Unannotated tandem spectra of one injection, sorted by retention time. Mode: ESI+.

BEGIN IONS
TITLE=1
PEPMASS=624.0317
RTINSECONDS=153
622.029 100
540.005 14
477.989 6
558.013 6
393.970 4
475.992 4
455.986 3
415.971 3
413.977 3
331.953 3
624.034 2
END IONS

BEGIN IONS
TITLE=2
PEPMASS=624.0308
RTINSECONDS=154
622.029 100
540.005 14
477.988 7
558.014 5
475.993 4
393.970 4
455.984 3
413.975 3
624.030 3
415.969 2
331.950 2
END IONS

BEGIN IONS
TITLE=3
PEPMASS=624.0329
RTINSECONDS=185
622.029 100
540.006 15
477.989 6
558.015 5
393.970 4
475.992 3
455.985 3
415.973 3
413.974 2
624.030 2
541.006 2
351.958 2
END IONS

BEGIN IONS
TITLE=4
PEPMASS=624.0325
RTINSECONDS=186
622.029 100
540.005 16
477.988 6
558.016 5
393.971 4
475.993 4
455.988 3
624.030 3
415.971 3
331.954 3
413.976 2
541.011 2
END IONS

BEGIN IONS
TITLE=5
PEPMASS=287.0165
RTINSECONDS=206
156.011 100
108.045 72
92.050 28
157.013 14
130.016 14
109.049 14
132.011 12
158.010 9
285.025 8
89.081 6
92.017 5
237.861 5
93.053 5
156.040 5
185.106 5
66.004 5
200.954 5
157.109 5
53.982 5
121.106 5
142.002 5
148.109 5
94.062 5
140.064 4
133.098 4
184.827 4
221.074 4
254.916 4
END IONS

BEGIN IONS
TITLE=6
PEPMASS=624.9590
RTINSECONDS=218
622.032 100
623.035 33
540.010 18
477.991 9
455.990 6
558.017 6
415.971 5
393.967 4
475.993 4
541.011 4
413.977 4
331.953 3
351.966 2
END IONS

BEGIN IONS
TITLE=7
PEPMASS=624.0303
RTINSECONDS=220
622.029 100
540.005 16
477.989 7
558.015 5
393.968 4
475.993 3
413.977 3
455.987 3
415.972 3
331.954 2
541.003 2
END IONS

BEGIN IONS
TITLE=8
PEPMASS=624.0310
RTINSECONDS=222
622.029 100
540.005 14
477.989 5
558.013 5
393.971 4
475.991 4
455.987 3
624.031 3
331.951 2
413.975 2
415.971 2
END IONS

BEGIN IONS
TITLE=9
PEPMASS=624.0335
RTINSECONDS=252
622.029 100
540.005 17
477.988 6
558.016 5
475.992 5
393.970 4
455.988 4
624.034 3
413.976 3
331.952 3
415.970 2
END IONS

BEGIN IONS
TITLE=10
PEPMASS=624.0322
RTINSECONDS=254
622.029 100
540.006 15
477.987 6
558.015 5
475.992 4
393.968 4
455.986 3
413.975 3
624.034 3
331.951 3
415.971 2
END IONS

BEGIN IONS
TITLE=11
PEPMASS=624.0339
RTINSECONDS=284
622.028 100
540.005 17
477.987 6
558.017 6
393.970 5
475.993 4
455.986 4
624.035 4
413.975 3
415.971 3
541.006 3
331.952 3
END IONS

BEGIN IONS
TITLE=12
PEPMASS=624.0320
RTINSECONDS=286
622.029 100
540.004 15
477.988 8
558.015 5
393.969 4
455.986 4
413.977 4
624.030 3
475.993 3
415.971 2
541.006 2
END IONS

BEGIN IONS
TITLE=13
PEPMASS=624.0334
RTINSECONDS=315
622.029 100
540.006 14
477.990 6
558.014 5
475.992 4
455.986 4
624.034 4
393.968 4
331.953 3
413.976 2
415.971 2
541.007 2
END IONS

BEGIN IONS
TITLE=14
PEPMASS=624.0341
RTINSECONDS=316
622.030 100
540.004 13
477.988 6
475.991 5
558.015 5
393.969 4
455.986 4
413.977 3
415.972 2
624.034 2
541.009 2
351.959 2
331.952 2
END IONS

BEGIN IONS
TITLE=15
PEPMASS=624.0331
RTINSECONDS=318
622.029 100
540.005 14
477.989 6
558.015 5
393.969 4
475.991 4
455.986 4
541.007 2
415.971 2
624.036 2
413.975 2
END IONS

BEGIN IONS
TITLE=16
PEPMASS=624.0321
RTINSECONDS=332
622.029 100
540.003 14
477.989 5
558.015 5
475.991 4
455.987 4
393.970 3
413.976 3
624.031 2
541.009 2
331.954 2
415.969 2
END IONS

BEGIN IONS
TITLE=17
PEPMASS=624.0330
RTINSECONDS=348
622.030 100
540.006 12
477.989 6
558.016 5
393.970 4
475.994 4
455.987 3
624.034 3
415.970 3
END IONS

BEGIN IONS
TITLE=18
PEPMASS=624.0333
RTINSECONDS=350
622.029 100
540.006 16
477.988 6
475.994 5
558.014 4
455.987 4
393.970 4
624.031 3
331.953 3
415.973 2
413.975 2
END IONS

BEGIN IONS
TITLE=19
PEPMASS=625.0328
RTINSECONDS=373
622.028 100
623.030 42
540.006 15
477.986 7
558.020 7
393.969 6
541.010 5
455.987 4
331.952 4
415.971 4
413.974 3
290.926 3
475.994 3
289.941 3
477.001 3
478.988 3
125.991 2
END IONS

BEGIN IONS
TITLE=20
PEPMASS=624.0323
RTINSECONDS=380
622.030 100
540.005 15
477.987 6
558.014 5
393.970 5
455.986 4
415.970 3
475.994 3
541.008 3
413.977 3
624.030 3
END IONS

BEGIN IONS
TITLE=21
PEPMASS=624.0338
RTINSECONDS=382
622.030 100
540.006 15
477.989 6
393.970 5
558.016 5
475.993 3
455.986 3
624.033 3
289.943 2
END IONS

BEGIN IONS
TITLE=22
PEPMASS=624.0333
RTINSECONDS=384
622.030 100
540.005 14
477.989 6
558.015 5
393.971 4
455.986 3
413.974 3
475.995 3
331.950 3
624.036 2
541.008 2
END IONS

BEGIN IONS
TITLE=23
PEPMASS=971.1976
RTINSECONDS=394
120.079 100
129.102 30
136.077 29
203.068 28
329.189 28
577.332 28
186.119 27
200.138 24
215.102 23
187.108 23
242.180 23
749.413 22
244.098 22
183.110 21
731.407 21
130.064 21
215.134 21
228.169 21
598.345 21
837.441 21
842.451 20
706.846 19
330.137 19
347.104 19
261.158 19
503.827 19
345.146 19
357.180 19
END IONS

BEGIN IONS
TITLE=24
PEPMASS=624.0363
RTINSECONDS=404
622.029 100
540.005 17
477.987 6
475.992 5
558.016 5
455.986 4
393.971 4
624.031 3
415.973 3
331.951 3
541.004 3
413.978 2
END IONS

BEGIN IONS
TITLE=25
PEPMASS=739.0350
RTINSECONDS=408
120.081 100
129.102 82
110.072 41
136.073 36
200.138 36
385.205 31
159.087 27
240.142 26
186.126 25
127.048 24
209.089 24
155.117 24
474.264 24
255.151 23
129.064 22
187.144 22
197.134 22
229.121 22
458.278 22
263.115 22
230.081 22
251.111 21
286.134 21
141.096 21
183.146 20
171.079 20
187.070 20
205.064 20
END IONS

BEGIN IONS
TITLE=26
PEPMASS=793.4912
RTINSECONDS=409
136.075 100
129.102 95
110.071 55
171.110 49
120.079 46
141.064 43
294.181 39
711.937 39
214.120 34
143.118 34
209.103 34
103.055 33
267.114 33
243.133 31
204.126 31
467.249 31
195.086 31
302.161 28
251.152 28
159.092 27
228.135 27
329.139 27
284.125 27
287.135 26
201.122 26
359.205 26
791.406 26
201.090 25
END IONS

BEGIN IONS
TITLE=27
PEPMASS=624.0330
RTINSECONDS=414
622.029 100
540.005 14
558.016 6
393.969 5
475.992 5
477.987 4
415.971 3
624.037 3
541.005 3
455.985 3
351.957 2
413.976 2
END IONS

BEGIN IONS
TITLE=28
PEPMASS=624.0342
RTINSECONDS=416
622.029 100
540.006 18
477.989 7
558.014 6
475.990 4
393.970 3
541.006 3
624.031 3
455.986 2
413.977 2
415.972 2
331.952 2
END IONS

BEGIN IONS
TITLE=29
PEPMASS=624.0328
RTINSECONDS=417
622.030 100
540.006 15
558.015 6
477.988 6
475.993 4
393.969 4
331.951 3
455.988 3
624.032 3
413.975 3
415.970 3
541.010 2
END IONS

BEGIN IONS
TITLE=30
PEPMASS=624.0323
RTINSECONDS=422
622.029 100
540.006 17
477.989 9
558.015 5
455.987 5
393.970 4
475.993 4
624.033 3
331.952 3
413.977 3
415.971 2
END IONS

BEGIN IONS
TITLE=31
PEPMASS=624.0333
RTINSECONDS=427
622.030 100
540.006 14
477.988 5
393.970 5
558.017 4
455.986 4
475.992 3
624.036 3
413.975 2
331.953 2
351.958 2
END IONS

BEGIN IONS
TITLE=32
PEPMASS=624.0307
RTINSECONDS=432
622.029 100
540.006 18
477.987 7
558.016 6
393.970 5
475.990 4
455.986 4
415.971 4
331.953 3
624.031 3
351.958 2
541.006 2
413.977 2
END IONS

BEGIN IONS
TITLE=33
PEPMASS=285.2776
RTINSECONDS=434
115.962 100
95.087 64
133.065 58
280.069 58
153.124 57
246.928 56
261.030 56
106.085 55
202.898 52
263.906 52
157.100 51
224.069 51
210.917 50
141.956 50
163.142 49
222.857 48
247.078 48
157.060 47
158.999 46
257.105 46
215.889 46
230.089 46
167.973 45
131.004 44
196.976 44
282.874 44
149.149 43
203.025 43
END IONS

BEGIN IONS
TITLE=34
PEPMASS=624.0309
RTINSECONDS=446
622.030 100
540.004 17
477.987 7
558.017 5
475.994 4
455.986 4
393.968 4
331.953 3
624.030 3
351.959 2
541.010 2
415.970 2
END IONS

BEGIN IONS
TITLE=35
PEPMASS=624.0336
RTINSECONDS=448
622.029 100
540.006 16
477.989 6
558.015 5
393.970 5
475.994 4
455.986 3
413.977 3
624.031 3
415.971 3
351.957 2
END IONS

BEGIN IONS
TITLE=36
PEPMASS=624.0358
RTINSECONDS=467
622.029 100
540.006 15
477.987 6
558.015 5
393.970 4
455.986 4
475.993 3
624.035 3
331.952 3
415.970 3
541.009 3
413.975 2
351.960 2
END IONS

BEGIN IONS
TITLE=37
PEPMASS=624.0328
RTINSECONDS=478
622.029 100
540.007 18
477.989 6
558.016 6
475.995 5
393.968 4
415.972 4
455.986 4
624.032 3
331.953 3
541.010 3
413.974 2
END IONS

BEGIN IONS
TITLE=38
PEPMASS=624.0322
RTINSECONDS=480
622.029 100
540.006 14
477.987 6
393.968 4
455.986 4
475.992 4
558.015 4
331.950 3
415.969 3
624.036 3
413.975 2
END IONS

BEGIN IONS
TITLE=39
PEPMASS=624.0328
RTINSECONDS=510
622.029 100
540.005 15
477.987 6
558.017 6
393.969 4
475.990 3
455.986 3
624.034 2
413.974 2
331.954 2
END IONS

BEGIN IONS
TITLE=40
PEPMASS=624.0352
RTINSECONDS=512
622.030 100
540.006 16
477.988 6
558.018 5
455.986 5
393.971 5
475.995 4
415.971 3
351.958 3
624.034 3
331.953 2
413.978 2
END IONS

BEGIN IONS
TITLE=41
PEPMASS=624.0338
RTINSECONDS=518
622.030 100
540.005 14
477.987 6
475.992 5
558.014 5
624.034 4
393.969 3
455.985 3
413.976 3
331.953 3
415.969 2
END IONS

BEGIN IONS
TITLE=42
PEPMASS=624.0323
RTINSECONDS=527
622.029 100
540.004 16
477.988 7
558.015 5
624.031 5
455.985 4
393.970 4
475.992 4
413.973 3
541.010 2
END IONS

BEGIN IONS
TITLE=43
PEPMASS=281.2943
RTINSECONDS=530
281.294 100
156.891 15
208.883 8
135.075 7
201.877 7
195.178 6
236.894 6
92.059 6
174.904 6
192.908 6
181.915 6
263.145 6
109.104 6
207.176 6
121.009 6
150.029 6
187.012 6
190.072 6
141.092 6
195.078 6
261.014 6
209.198 6
237.197 6
135.112 6
205.919 6
210.925 6
238.193 6
149.132 5
END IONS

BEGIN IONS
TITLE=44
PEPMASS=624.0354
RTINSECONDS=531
622.029 100
540.006 16
477.988 7
558.016 6
475.991 4
415.972 4
413.977 3
393.969 3
455.987 3
624.032 2
541.009 2
331.954 2
END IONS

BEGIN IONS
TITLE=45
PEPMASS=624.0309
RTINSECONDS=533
622.029 100
540.005 14
477.990 6
558.017 5
455.986 4
475.994 4
393.970 3
415.972 3
331.953 3
413.976 3
541.009 2
END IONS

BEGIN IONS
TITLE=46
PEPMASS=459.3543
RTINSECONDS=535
459.354 100
331.216 17
136.071 14
346.292 14
248.900 14
305.376 13
261.943 12
260.132 12
262.066 12
140.993 12
253.123 11
308.168 11
116.974 10
208.951 10
241.817 10
246.867 10
303.175 10
231.897 10
125.113 10
205.013 10
222.991 10
267.880 10
325.855 10
135.929 10
233.143 10
260.912 10
312.883 10
421.721 10
END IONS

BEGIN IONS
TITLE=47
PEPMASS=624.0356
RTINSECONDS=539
622.029 100
540.006 14
477.989 6
475.991 5
558.016 5
393.969 4
331.951 3
415.973 3
455.988 3
413.975 3
541.008 2
351.960 2
END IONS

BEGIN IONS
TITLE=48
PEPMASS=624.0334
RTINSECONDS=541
622.028 100
540.005 15
477.987 8
558.016 6
475.991 6
393.969 5
455.985 4
624.030 4
331.953 3
413.976 3
415.971 2
351.957 2
541.007 2
END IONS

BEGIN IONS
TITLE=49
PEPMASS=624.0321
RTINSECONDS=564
622.030 100
540.005 16
477.989 7
558.016 5
393.970 5
475.994 4
455.987 3
624.035 3
541.004 2
413.977 2
END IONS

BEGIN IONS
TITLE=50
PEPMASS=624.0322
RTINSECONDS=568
622.029 100
540.006 15
558.015 7
477.987 6
393.969 5
475.990 5
413.978 4
455.990 4
331.953 3
624.034 3
415.972 3
541.005 2
269.938 2
END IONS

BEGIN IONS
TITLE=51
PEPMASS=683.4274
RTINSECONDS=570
683.432 100
129.104 17
178.112 15
126.898 13
130.079 13
189.007 13
430.485 13
153.061 12
167.090 12
487.738 12
539.302 12
243.151 12
269.235 12
430.304 12
545.005 12
232.121 11
485.831 11
498.256 11
268.961 11
428.775 11
251.866 11
404.475 11
385.037 11
234.169 11
518.703 11
110.071 10
483.892 10
497.005 10
END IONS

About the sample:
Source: Homo sapiens
Instrument: maXis
Material: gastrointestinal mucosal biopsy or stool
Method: aqueous extract, maXis
Title: Human dataset
